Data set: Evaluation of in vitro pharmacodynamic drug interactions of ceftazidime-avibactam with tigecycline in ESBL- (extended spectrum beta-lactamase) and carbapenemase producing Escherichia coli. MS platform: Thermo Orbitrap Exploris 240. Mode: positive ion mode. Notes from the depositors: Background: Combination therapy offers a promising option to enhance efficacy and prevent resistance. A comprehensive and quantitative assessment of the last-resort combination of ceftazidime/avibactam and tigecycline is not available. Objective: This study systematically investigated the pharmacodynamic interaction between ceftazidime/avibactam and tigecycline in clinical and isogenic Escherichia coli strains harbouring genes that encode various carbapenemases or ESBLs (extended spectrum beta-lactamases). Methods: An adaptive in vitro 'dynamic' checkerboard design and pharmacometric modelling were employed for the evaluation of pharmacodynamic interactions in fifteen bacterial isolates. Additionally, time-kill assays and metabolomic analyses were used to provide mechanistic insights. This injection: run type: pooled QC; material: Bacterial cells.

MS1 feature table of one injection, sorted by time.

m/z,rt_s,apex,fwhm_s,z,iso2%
208.0967,101,2.3e6,4,-,-
570.3491,101,2.3e6,5,1,-
400.2440,101,2.2e6,3,-,-
402.2234,101,2.2e6,4,-,-
293.1489,101,2.2e6,7,-,-
305.1491,101,2.0e6,4,-,-
288.1915,101,2.0e6,3,-,-
371.2286,101,1.9e6,5,-,-
329.1705,101,1.9e6,17,-,-
332.1596,101,1.8e6,3,-,-
337.1755,101,1.8e6,3,-,-
424.2440,101,1.8e6,5,-,-
172.0967,101,1.8e6,4,-,-
158.1174,101,1.7e6,4,-,-
313.1756,101,1.7e6,4,-,-
349.1756,101,1.6e6,3,-,-
411.2599,101,1.5e6,5,-,-
346.1760,101,1.5e6,5,-,-
351.1911,101,1.4e6,6,-,-
556.3332,101,1.4e6,4,-,-
386.2072,101,1.4e6,6,-,-
404.2178,101,1.4e6,3,-,-
372.1918,101,1.4e6,3,-,-
325.1756,101,1.2e6,5,-,-
379.1860,101,1.2e6,5,-,-
323.1599,101,1.2e6,4,-,-
378.2015,101,1.1e6,3,-,-
285.1807,101,1.1e6,5,-,-
283.1652,101,1.1e6,3,-,-
331.1861,101,1.1e6,4,-,-
367.1854,101,9.9e5,4,-,-
182.0810,101,9.8e5,4,-,-
214.1074,101,9.6e5,5,-,-
686.3987,101,8.9e5,6,-,-
406.2335,101,8.7e5,4,-,-
385.2445,101,8.3e5,6,-,-
656.3854,101,7.9e5,5,-,-
311.1387,101,7.1e5,4,-,-
365.2068,101,7.0e5,9,-,-
84.0431,101,6.9e5,7,-,-
269.1495,101,6.5e5,3,-,-
412.2440,101,6.3e5,6,-,-
380.1580,101,6.3e5,6,-,-
450.2232,101,6.3e5,6,-,-
464.2385,101,6.2e5,6,-,-
249.1232,101,6.1e5,5,-,-
310.1759,101,5.9e5,5,-,-
311.1599,101,5.8e5,6,-,-
254.1498,101,5.7e5,6,-,-
478.2543,101,5.3e5,8,-,-
308.1603,101,5.3e5,4,-,-
397.2442,101,5.3e5,6,-,-
273.1269,101,5.2e5,6,-,-
681.4173,101,5.2e5,5,-,-
247.1110,102,5.0e6,4,-,-
328.1865,102,4.8e6,6,1,-
620.3648,102,3.9e6,5,1,-
201.1232,102,3.6e6,4,-,-
211.1076,102,3.4e6,4,-,-
290.1133,102,3.1e6,3,-,-
229.1181,102,2.6e6,6,-,-
183.1127,102,2.5e6,4,-,-
669.4174,102,2.4e6,5,1,-
782.5012,102,2.2e6,3,-,-
242.1499,102,2.1e6,5,-,-
244.1371,102,2.1e6,4,-,-
572.3651,102,2.0e6,6,1,-
685.4490,102,2.0e6,5,1,-
600.3958,102,2.0e6,6,1,-
60.0443,102,1.9e6,6,-,-
699.4643,102,1.8e6,6,-,-
277.1544,102,1.7e6,4,-,-
455.3225,102,1.7e6,4,-,-
570.3128,102,1.6e6,4,-,-
408.2127,102,1.5e6,6,-,-
372.2126,102,1.4e6,4,-,-
123.0552,102,1.4e6,4,-,-
365.1703,102,1.4e6,3,-,-
187.1076,102,1.2e6,6,-,-
618.3514,102,1.2e6,5,-,-
364.1843,102,1.1e6,5,-,-
157.0970,102,1.0e6,4,-,-
167.0814,102,9.7e5,7,-,-
337.2231,102,9.1e5,7,-,-
592.3452,102,8.7e5,5,-,-
287.1600,102,8.6e5,6,-,-
233.0953,102,8.1e5,4,-,-
657.4177,102,7.8e5,4,-,-
634.3805,102,7.8e5,6,-,-
299.1599,102,7.4e5,4,-,-
443.3227,103,2.1e6,4,-,-
126.0548,103,2.0e6,5,-,-
552.3750,103,1.9e6,5,1,-
482.2969,103,1.4e6,6,-,-
452.2769,103,9.5e5,5,-,-
130.0497,103,9.0e5,57,-,-
185.0919,104,6.1e6,4,1,-
276.1340,104,1.8e6,4,-,-
469.2290,104,6.4e5,6,-,-
228.4185,104,5.7e5,9,-,-
227.1025,105,4.9e6,6,1,-
406.1971,105,4.4e6,7,1,-
382.1396,105,3.6e6,6,1,-
209.0920,105,3.0e6,6,-,-
245.1792,105,1.7e6,7,-,-
784.5536,105,1.6e6,17,1,-
655.4379,105,1.1e6,13,-,-
650.3753,105,1.1e6,6,1,-
171.1491,105,1.1e6,36,-,-
364.1289,105,9.0e5,4,-,-
169.1334,105,6.9e5,7,-,-
330.2291,105,6.6e5,21,-,-
683.4693,105,5.5e5,6,-,-
303.1548,105,5.5e5,6,-,-
768.5218,106,2.1e6,14,1,-
782.5373,106,2.1e6,6,1,-
246.1827,106,1.2e6,21,-,-
245.1776,106,1.1e6,13,-,-
626.3176,106,6.8e5,5,-,-
263.1498,106,5.8e5,6,-,-
226.1186,106,5.7e5,6,-,-
881.6057,107,1.3e6,7,1,-
129.0657,107,7.4e5,4,-,-
156.1130,107,6.3e5,6,-,-
245.1965,107,5.4e5,11,-,-
385.1967,108,5.3e6,17,1,-
290.1132,108,1.3e6,5,-,-
220.1179,108,1.0e6,7,-,-
120.0807,108,9.4e5,11,-,-
351.1549,108,7.7e5,6,-,-
560.4012,109,1.3e6,17,1,-
369.1654,109,9.5e5,14,-,-
247.1927,109,9.2e5,27,-,-
175.1076,109,7.0e5,6,-,-
604.3366,110,2.1e6,8,1,-
629.3745,110,1.2e6,9,1,-
192.1018,110,1.2e6,6,-,-
158.0810,110,6.3e5,5,-,-
176.0916,110,6.3e5,6,-,-
573.3486,110,5.2e5,13,-,-
360.1586,111,4.9e6,10,1,5
272.1603,111,2.7e6,13,-,-
643.4382,111,1.3e6,14,-,-
245.1924,111,1.1e6,20,-,-
71.0854,111,6.7e5,4,-,-
638.3211,111,5.3e5,8,-,-
489.2736,111,2.0e6,6,-,-
227.0815,111,1.5e6,6,-,-
179.1178,111,1.3e6,6,-,-
122.0730,111,1.2e6,5,-,-
167.1177,111,9.6e5,14,-,-
419.1811,111,9.2e5,9,-,-
218.1022,111,8.2e5,10,-,-
516.3389,111,8.0e5,12,-,-
510.3281,112,1.6e6,25,-,-
602.2848,112,1.2e6,8,1,-
352.1322,112,5.8e5,7,-,-
267.1704,112,5.2e5,6,-,-
125.1072,112,5.2e5,6,-,-
101.1072,113,1.7e6,6,-,-
137.1072,113,1.7e6,7,-,-
378.1483,113,7.6e5,6,-,-
541.4068,113,5.6e5,6,-,-
195.0763,114,1.9e6,5,-,-
317.1341,114,1.8e6,19,1,-
323.1388,114,1.7e6,6,1,-
149.1072,114,1.1e6,8,-,-
400.2553,114,9.7e5,6,-,-
756.5219,114,8.1e5,17,1,-
341.1897,114,7.8e5,18,-,-
327.2105,114,7.5e5,22,-,-
251.1580,114,5.9e5,6,-,-
521.2965,114,5.5e5,13,1,-
122.0963,115,4.3e6,5,-,-
473.2754,115,2.6e6,12,1,-
302.1133,115,2.0e6,6,1,-
463.2887,115,1.8e6,15,1,-
212.1029,115,1.2e6,6,-,-
691.4494,115,1.0e6,8,1,-
564.3022,115,8.2e5,6,-,-
315.2104,115,7.4e5,39,-,-
568.3331,115,5.9e5,11,-,-
320.1238,116,5.5e6,7,1,-
105.0698,116,4.3e6,5,1,-
487.3122,116,1.8e6,14,1,-
479.2629,116,9.5e5,15,1,-
519.2445,116,6.9e5,11,-,-
434.2393,116,6.5e5,8,-,-
562.2501,116,5.3e5,6,-,-
245.1495,117,5.2e6,13,1,-
227.1026,117,3.6e6,8,-,-
360.2126,117,1.6e6,103,-,-
582.3124,117,1.1e6,11,-,-
473.2966,117,1.0e6,12,1,-
251.1432,117,7.1e5,12,-,-
469.2288,117,5.5e5,8,-,-
242.1580,118,1.9e6,11,-,-
590.3297,118,1.1e6,10,1,-
378.2385,118,1.1e6,8,1,-
399.2599,118,1.0e6,38,-,-
